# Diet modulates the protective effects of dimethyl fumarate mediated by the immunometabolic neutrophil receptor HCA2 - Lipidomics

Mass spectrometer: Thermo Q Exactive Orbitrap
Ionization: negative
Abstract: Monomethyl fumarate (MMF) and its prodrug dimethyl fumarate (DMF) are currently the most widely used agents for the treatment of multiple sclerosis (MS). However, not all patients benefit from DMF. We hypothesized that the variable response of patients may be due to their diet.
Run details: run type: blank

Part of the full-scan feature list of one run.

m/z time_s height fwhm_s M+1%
1032.812 1725 2.1e4 40 -
674.726 1725 2.0e4 12 -
628.891 1725 1.8e4 44 -
685.867 1726 2.5e4 60 -
767.869 1726 2.5e4 30 -
692.875 1726 1.7e4 5 -
720.827 1726 1.6e4 9 -
699.480 1726 1.6e4 15 -
821.842 1727 2.2e4 18 -
1025.804 1727 2.1e4 11 -
729.513 1727 2.1e4 41 -
974.819 1727 2.0e4 11 -
786.818 1727 1.4e4 15 -
838.080 1729 2.7e4 16 -
959.712 1729 2.4e4 21 -
1218.785 1729 2.3e4 36 -
812.604 1729 2.1e4 22 -
469.782 1729 2.1e4 8 -
688.430 1729 2.1e4 9 -
527.873 1729 2.0e4 14 -
892.812 1729 2.0e4 12 -
891.724 1729 1.9e4 16 -
846.585 1729 1.7e4 30 -
435.894 1729 1.6e4 12 -
662.418 1730 2.8e4 27 -
672.411 1730 2.6e4 34 -
701.482 1730 2.5e4 27 -
806.526 1730 2.5e4 61 -
956.711 1730 2.2e4 44 -
873.620 1730 2.2e4 18 -
922.796 1730 2.0e4 12 -
521.894 1730 2.0e4 31 -
1041.809 1730 1.7e4 16 -
908.861 1731 2.6e4 52 -
1055.787 1731 2.5e4 105 -
1362.180 1731 2.3e4 18 -
1191.762 1731 2.2e4 15 -
735.461 1731 2.1e4 36 -
1279.086 1731 2.0e4 22 -
564.937 1731 1.7e4 15 -
492.916 1733 2.5e4 198 -
702.106 1733 2.3e4 41 -
1095.819 1733 2.3e4 45 -
692.447 1733 2.3e4 9 -
1182.723 1733 2.2e4 36 -
1098.805 1733 2.1e4 32 -
797.852 1733 2.1e4 26 -
1060.763 1733 2.0e4 15 -
1390.211 1733 2.0e4 14 -
311.202 1733 2.0e4 31 -
783.106 1733 1.9e4 12 -
740.895 1733 1.7e4 12 -
971.833 1734 2.6e4 48 -
714.929 1734 2.4e4 123 -
1206.772 1734 1.8e4 13 -
565.801 1734 1.5e4 18 -
818.554 1736 2.6e4 62 -
604.919 1736 2.0e4 36 -
933.826 1736 1.8e4 10 -
835.857 1737 2.1e4 14 -
1323.116 1738 2.2e4 11 -
845.589 1740 2.5e4 70 -
1147.815 1740 2.4e4 23 -
1274.757 1740 2.4e4 13 -
1250.711 1740 2.0e4 7 -
718.445 1740 1.9e4 29 -
566.902 1741 2.6e4 76 -
1966.938 1741 2.6e4 43 -
644.903 1741 1.8e4 54 -
910.678 1741 1.7e4 17 -
834.909 1741 1.5e4 8 -
740.850 1742 2.6e4 123 -
876.868 1742 2.0e4 15 -
987.069 1744 2.6e4 90 -
702.878 1744 2.2e4 15 -
1069.799 1744 2.2e4 28 -
1364.794 1744 2.1e4 10 -
519.150 1744 2.1e4 26 -
707.823 1744 1.7e4 22 -
919.082 1745 2.7e4 554 -
670.732 1745 2.5e4 48 -
993.807 1745 2.5e4 8 -
1389.206 1745 2.5e4 28 -
935.800 1745 2.3e4 65 -
991.811 1745 2.3e4 28 -
581.872 1745 2.3e4 112 -
774.544 1745 2.0e4 44 -
906.069 1745 1.6e4 11 -
923.824 1747 2.6e4 19 -
672.862 1747 2.3e4 92 -
908.861 1747 2.3e4 19 -
1241.024 1748 2.5e4 54 -
393.173 1748 2.4e4 92 -
1446.269 1748 2.2e4 12 -
808.882 1748 2.2e4 48 -
780.492 1748 2.0e4 29 -
564.937 1748 2.0e4 21 -
379.157 1748 1.8e4 19 -
692.792 1749 2.5e4 12 -
1098.867 1749 2.4e4 97 -
806.526 1749 2.4e4 9 -
755.748 1749 2.2e4 83 -
1269.055 1749 2.2e4 92 -
834.558 1749 2.1e4 16 -
1001.812 1749 2.1e4 22 -
691.452 1749 2.0e4 33 -
1137.787 1749 2.0e4 18 -
707.430 1749 2.0e4 12 -
1476.725 1749 1.9e4 18 -
479.803 1749 1.8e4 12 -
521.894 1749 1.7e4 30 -
741.733 1749 1.6e4 11 -
1120.819 1751 2.1e4 14 -
1250.706 1753 2.4e4 5 -
1286.774 1753 2.0e4 11 -
1109.897 1753 1.9e4 11 -
674.726 1756 1.9e4 9 -
604.873 1756 1.8e4 36 -
628.891 1756 1.7e4 7 -
740.894 1757 2.5e4 11 -
767.870 1757 2.3e4 22 -
699.480 1757 2.1e4 10 -
480.955 1757 2.1e4 14 -
1251.056 1757 2.0e4 25 -
821.500 1757 1.9e4 18 91
1361.177 1757 1.8e4 14 -
1462.711 1759 2.3e4 14 -
1194.995 1759 2.3e4 51 -
838.081 1759 1.9e4 19 -
1299.778 1759 1.7e4 6 -
788.814 1760 2.2e4 25 -
1055.787 1760 2.2e4 19 -
1163.806 1760 1.8e4 11 -
808.838 1760 1.8e4 22 -
925.821 1760 1.7e4 8 -
928.681 1762 2.6e4 52 -
1042.808 1762 2.5e4 49 -
1417.237 1762 2.4e4 66 -
878.571 1762 2.2e4 25 -
993.808 1762 2.0e4 14 -
1022.799 1762 2.0e4 51 -
566.130 1762 2.0e4 26 -
562.899 1762 2.0e4 25 -
1409.213 1762 1.9e4 8 -
959.712 1762 1.7e4 11 -
1260.744 1763 2.1e4 14 -
1279.086 1763 2.0e4 13 -
589.880 1764 2.0e4 53 -
855.618 1764 1.9e4 29 -
380.922 1764 1.6e4 11 -
297.153 1766 2.5e4 39 -
903.846 1766 2.5e4 34 -
639.340 1766 2.1e4 35 -
918.892 1766 2.1e4 23 -
867.812 1766 2.0e4 14 -
692.793 1766 1.9e4 19 -
634.118 1766 1.6e4 34 -
874.618 1766 1.5e4 11 -
378.154 1766 1.5e4 9 -
1128.898 1767 2.6e4 100 -
855.836 1767 2.6e4 37 -
497.169 1767 2.3e4 51 -
519.150 1767 1.8e4 70 -
528.816 1767 1.8e4 10 -
1268.056 1769 2.5e4 94 -
1418.241 1769 2.5e4 62 -
1095.819 1769 2.4e4 16 -
1060.763 1769 2.3e4 41 -
990.784 1769 2.2e4 23 -
1058.772 1769 1.9e4 11 -
700.913 1769 1.9e4 14 -
922.795 1769 1.7e4 15 -
672.411 1770 2.8e4 23 -
1269.770 1770 2.5e4 18 -
556.817 1770 2.3e4 12 -
846.586 1770 2.3e4 31 -
469.782 1770 2.3e4 26 -
1361.176 1770 2.3e4 28 117
701.777 1770 2.2e4 12 -
553.841 1770 2.2e4 22 -
746.513 1770 2.1e4 105 -
380.885 1770 2.1e4 5 -
770.863 1770 2.0e4 10 -
938.709 1770 1.9e4 12 -
507.876 1770 1.9e4 14 -
502.781 1770 1.7e4 8 -
657.867 1771 2.6e4 119 -
723.435 1771 2.0e4 11 -
1205.779 1771 1.7e4 12 -
1218.787 1773 2.8e4 19 -
1059.801 1773 2.4e4 26 -
835.857 1773 2.2e4 11 -
606.900 1773 1.6e4 14 -
1168.786 1774 2.0e4 11 -
1394.725 1774 1.9e4 12 -
527.873 1774 1.8e4 23 -
1027.831 1775 2.6e4 43 -
821.500 1775 2.6e4 37 -
1285.766 1775 2.3e4 36 64
1128.749 1775 2.0e4 18 -
944.856 1777 2.4e4 14 -
1137.787 1777 2.4e4 16 -
976.849 1777 1.8e4 18 -
1262.734 1777 1.8e4 12 -
1182.724 1778 2.4e4 47 -
1005.826 1778 1.8e4 16 -
632.925 1778 1.8e4 18 -
888.599 1779 2.7e4 203 -
937.838 1779 2.4e4 26 -
908.861 1779 2.2e4 21 -
604.920 1779 2.0e4 40 -
562.899 1779 2.0e4 23 -
891.723 1779 1.8e4 18 -
838.081 1779 1.7e4 18 -
993.806 1779 1.6e4 12 -
916.854 1781 2.6e4 77 -
906.069 1781 2.4e4 25 -
674.887 1781 2.3e4 115 -
1307.116 1781 2.1e4 22 -
1323.117 1781 2.0e4 29 -
876.870 1782 2.7e4 11 -
1206.772 1782 1.8e4 10 -
566.902 1784 2.8e4 27 -
1134.797 1784 2.6e4 40 -
1098.807 1784 2.5e4 13 -
917.634 1784 2.3e4 16 -
704.897 1784 2.3e4 24 -
1270.767 1784 2.0e4 11 -
702.106 1784 1.8e4 25 -
992.776 1785 2.5e4 120 -
806.526 1785 2.2e4 8 -
865.839 1785 2.1e4 15 -
500.853 1785 2.1e4 73 -
674.726 1785 1.9e4 22 -
469.782 1785 1.7e4 8 -
718.445 1785 1.6e4 11 -
1390.211 1787 2.6e4 29 -
1767.957 1787 2.4e4 14 -
669.369 1787 2.4e4 62 -
1192.757 1787 2.2e4 33 -
723.434 1787 2.1e4 21 -
435.895 1787 2.1e4 28 -
770.863 1787 2.1e4 18 -
755.748 1787 1.9e4 55 -
1095.820 1787 1.9e4 8 -
652.839 1787 1.7e4 8 -
521.894 1787 1.6e4 8 -
1003.787 1788 1.5e4 19 -
720.828 1789 1.6e4 10 -
691.453 1791 2.6e4 20 -
1070.796 1791 2.5e4 60 -
956.711 1791 2.5e4 15 -
1296.804 1791 2.1e4 49 -
987.069 1791 2.1e4 68 -
639.340 1791 1.9e4 11 -
1297.085 1791 1.8e4 28 -
651.367 1791 1.8e4 15 -
916.632 1791 1.8e4 12 -
1105.815 1792 2.7e4 28 -
740.850 1792 2.4e4 26 -
1156.930 1792 2.3e4 67 -
502.781 1792 1.8e4 13 -
379.157 1792 1.7e4 35 -
1279.088 1792 1.6e4 13 -
1472.735 1793 2.6e4 45 -
971.833 1793 2.4e4 12 -
800.372 1793 2.0e4 12 -
571.870 1793 1.6e4 15 -
634.118 1793 1.5e4 11 -
707.824 1795 2.3e4 15 -
756.505 1795 2.1e4 85 -
895.037 1795 1.6e4 33 -
770.093 1795 1.5e4 40 -
1055.787 1796 2.5e4 70 -
855.836 1796 2.2e4 48 -
1260.742 1796 2.2e4 22 -
867.812 1796 2.1e4 42 -
933.827 1796 1.9e4 31 -
566.130 1796 1.9e4 25 -
855.617 1797 2.8e4 68 -
1032.814 1797 2.5e4 10 -
1540.721 1797 2.3e4 13 -
1217.782 1797 2.1e4 15 -
922.797 1797 2.0e4 16 -
715.118 1797 1.5e4 21 -
1417.239 1799 2.3e4 10 -
1194.747 1799 1.9e4 11 -
639.859 1800 1.9e4 18 -
1109.898 1800 1.7e4 40 -
674.887 1801 2.0e4 19 -
688.431 1801 1.5e4 26 -
1112.740 1803 2.4e4 26 -
1334.148 1803 2.3e4 51 -
783.106 1803 2.1e4 95 -
780.492 1803 2.0e4 38 -
672.411 1804 2.4e4 87 -
1394.721 1804 2.4e4 37 -
1389.206 1804 2.2e4 66 -
1364.791 1804 2.0e4 8 -
1476.724 1804 2.0e4 13 -
1223.026 1804 1.9e4 14 -
818.555 1804 1.9e4 19 -
1194.997 1804 1.7e4 23 -
1001.813 1805 2.6e4 15 -
1202.779 1805 2.3e4 21 -
569.855 1805 2.3e4 60 -
1052.830 1805 2.0e4 22 -
1106.801 1805 1.9e4 31 -
633.789 1805 1.9e4 68 -
720.828 1805 1.8e4 14 -
374.907 1805 1.8e4 67 -
812.568 1805 1.7e4 15 -
1095.815 1807 1.9e4 11 -
1285.763 1807 1.8e4 19 119
479.803 1807 1.8e4 16 -
565.801 1807 1.7e4 37 -
701.445 1807 1.5e4 11 -
1138.785 1808 2.6e4 41 -
672.907 1808 2.2e4 58 -
1191.763 1808 2.1e4 19 -
1323.115 1808 2.0e4 13 -
1269.775 1808 2.0e4 23 -
379.157 1808 1.6e4 10 -
834.558 1808 1.6e4 25 -
937.838 1811 2.1e4 27 -
869.851 1811 1.8e4 19 -
906.068 1811 1.8e4 21 -
1407.212 1811 1.5e4 11 -
1156.930 1813 2.2e4 13 -
1123.775 1813 2.1e4 23 -
856.801 1813 2.0e4 37 -
729.513 1813 1.9e4 41 -
923.824 1814 2.5e4 54 -
767.869 1814 1.9e4 17 -
799.824 1817 2.3e4 23 -
393.172 1817 2.1e4 88 -
628.891 1818 2.1e4 60 -
784.537 1818 1.8e4 13 -
1109.029 1818 1.6e4 12 -
516.796 1818 1.5e4 11 -
821.842 1819 2.5e4 67 -
918.891 1819 1.9e4 17 -
718.445 1819 1.9e4 33 -
1352.147 1819 1.8e4 16 -
766.377 1819 1.5e4 5 -
1362.180 1821 2.3e4 14 -
562.899 1821 1.9e4 12 -
770.865 1821 1.5e4 5 -
1095.820 1822 2.7e4 41 -
760.780 1822 1.6e4 12 -
575.864 1823 2.7e4 153 -
990.783 1823 1.9e4 11 -
827.049 1823 1.8e4 19 -
498.143 1823 1.5e4 14 -
846.585 1825 1.9e4 30 -
774.543 1825 1.7e4 28 -
725.853 1825 1.5e4 8 -
1279.089 1825 1.4e4 14 -
1390.210 1826 2.4e4 44 -
1333.145 1826 2.3e4 79 -
1418.239 1826 2.3e4 14 -
991.810 1826 2.1e4 42 -
910.677 1826 2.0e4 67 -
1286.776 1826 1.9e4 8 -
740.894 1826 1.8e4 21 -
895.037 1826 1.5e4 11 -
928.681 1827 2.7e4 71 -
806.526 1827 2.4e4 90 -
1966.937 1827 2.2e4 37 -
639.341 1827 2.0e4 22 -
669.369 1827 2.0e4 27 -
632.925 1827 1.8e4 61 -
1241.023 1827 1.7e4 10 -
1191.765 1829 2.3e4 16 -
1060.762 1829 2.0e4 20 -
374.907 1829 1.6e4 7 -
1217.779 1830 2.3e4 59 -
751.465 1830 1.6e4 8 -
971.832 1831 2.5e4 28 -
808.882 1831 2.0e4 8 -
685.866 1833 2.1e4 91 -
984.840 1833 2.1e4 10 -
733.876 1833 1.3e4 14 -
692.793 1834 2.3e4 16 -
740.895 1834 2.2e4 19 -
1134.797 1834 2.1e4 19 -
1667.965 1834 2.0e4 13 -
925.820 1834 1.9e4 20 -
1223.029 1834 1.8e4 10 -
1012.839 1834 1.7e4 10 -
1040.807 1836 1.8e4 13 -
720.826 1836 1.8e4 20 -
838.080 1836 1.6e4 10 -
479.803 1836 1.5e4 13 -
723.435 1837 2.5e4 51 -
1042.807 1837 2.3e4 41 -
1218.786 1837 2.3e4 22 -
1128.898 1837 2.0e4 10 -
707.824 1837 1.8e4 12 -
572.853 1837 1.8e4 14 -
